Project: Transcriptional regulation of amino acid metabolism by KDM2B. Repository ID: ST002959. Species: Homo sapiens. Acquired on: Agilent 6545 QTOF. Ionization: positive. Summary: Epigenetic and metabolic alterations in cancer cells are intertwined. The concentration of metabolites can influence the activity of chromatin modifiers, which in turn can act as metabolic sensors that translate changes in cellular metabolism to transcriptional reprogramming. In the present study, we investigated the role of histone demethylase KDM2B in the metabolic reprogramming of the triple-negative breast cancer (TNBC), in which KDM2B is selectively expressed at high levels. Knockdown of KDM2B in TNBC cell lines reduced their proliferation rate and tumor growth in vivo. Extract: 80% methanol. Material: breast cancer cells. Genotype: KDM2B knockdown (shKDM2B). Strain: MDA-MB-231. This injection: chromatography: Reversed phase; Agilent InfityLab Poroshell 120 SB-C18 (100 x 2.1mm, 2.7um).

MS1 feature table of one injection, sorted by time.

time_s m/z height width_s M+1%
1082 640.479 1.7e6 29 -
1082 366.372 1.7e6 9 -
1083 522.437 5.9e7 77 -
1083 508.421 5.5e7 68 34
1083 139.042 9.4e6 89 -
1083 553.444 4.0e6 57 -
1083 565.484 3.6e6 68 -
1083 663.451 2.3e6 64 -
1083 667.534 2.2e6 61 -
1084 401.381 8.0e6 89 -
1084 536.451 2.9e6 74 -
1084 369.318 2.4e6 87 -
1084 376.332 2.0e6 74 -
1084 514.448 1.9e6 62 35
1084 137.062 4.7e6 89 -
1085 496.419 1.6e6 12 42
1086 540.446 1.6e6 7 38
1086 153.057 9.3e6 87 -
1086 109.032 6.3e6 109 -
1086 443.419 6.2e6 73 -
1086 402.384 2.5e6 75 -
1086 438.439 2.0e6 49 -
1088 371.370 2.4e7 102 -
1088 315.307 1.4e7 100 -
1089 175.114 2.2e6 85 -
1089 525.488 1.8e6 69 -
1090 387.365 1.5e7 91 -
1090 386.351 1.2e7 87 -
1090 372.373 5.7e6 101 -
1090 426.411 4.2e6 102 -
1090 483.458 2.1e6 74 -
1090 417.376 2.1e6 77 -
1091 87.081 4.9e6 73 -
1092 765.586 1.5e6 7 55
1093 403.250 2.1e6 7 24
1093 414.420 1.8e6 80 -
1094 588.556 1.8e6 67 -
1095 576.518 2.0e6 93 -
1095 458.438 6.9e6 107 -
1096 427.433 7.4e8 111 35
1096 436.432 4.1e7 115 -
1097 316.311 2.6e6 94 -
1097 107.052 2.4e6 87 -
1097 347.297 2.1e6 104 -
1097 91.021 1.7e6 85 -
1097 399.402 1.6e6 108 34
1098 827.829 1.9e6 73 -
1100 472.453 1.8e7 141 -
1100 527.321 6.4e6 68 -
1104 88.112 7.9e6 81 7
1104 420.319 1.7e6 28 -
1105 104.107 3.1e6 7 -
1107 473.456 5.7e6 141 -
1107 623.344 2.3e6 35 44
1107 528.324 2.1e6 59 -
1118 105.072 1.5e6 48 -
1119 181.038 2.5e6 33 -
1119 294.941 2.1e6 26 -
1119 262.915 2.1e6 27 -
1122 149.012 1.3e7 32 -
1122 175.985 2.1e6 74 -
1122 116.986 5.0e6 33 -
1122 163.987 1.8e6 24 -
1124 172.978 1.6e6 12 -
1124 160.005 6.0e6 40 -
1124 206.011 1.6e6 34 -
1125 192.979 4.6e6 37 -
1125 171.989 2.2e6 41 -
1126 182.985 2.7e6 39 -
1127 173.985 3.3e7 44 4
1127 141.958 8.9e6 48 4
1127 127.979 5.0e6 46 -
1127 166.985 2.1e6 73 -
1128 197.010 9.3e6 40 -
1130 130.963 1.9e6 48 -
1131 151.005 4.1e7 43 -
1131 132.958 3.1e7 50 2
1131 118.979 3.0e7 51 -
1131 310.914 1.5e7 35 -
1131 278.888 9.8e6 37 -
1131 154.955 2.7e6 56 -
1131 364.833 2.3e6 26 -
1131 319.914 2.1e6 34 -
1131 287.888 1.5e6 34 -
1132 164.984 1.5e8 46 3
1132 162.989 1.0e7 43 -
1133 308.919 2.0e6 35 -
1133 378.812 1.6e6 33 -
1136 131.154 5.5e6 21 -
1141 191.154 8.7e6 31 -
1141 117.139 2.8e6 24 -
1144 143.154 2.8e6 24 9
1145 136.989 6.6e6 81 -
1146 98.984 1.7e6 62 -
1148 177.138 5.2e6 32 -
1148 295.927 1.9e6 43 -
1148 145.169 1.5e6 32 9
1160 232.180 3.3e6 39 -
1168 196.002 9.4e6 63 -
1180 173.028 4.8e6 76 -
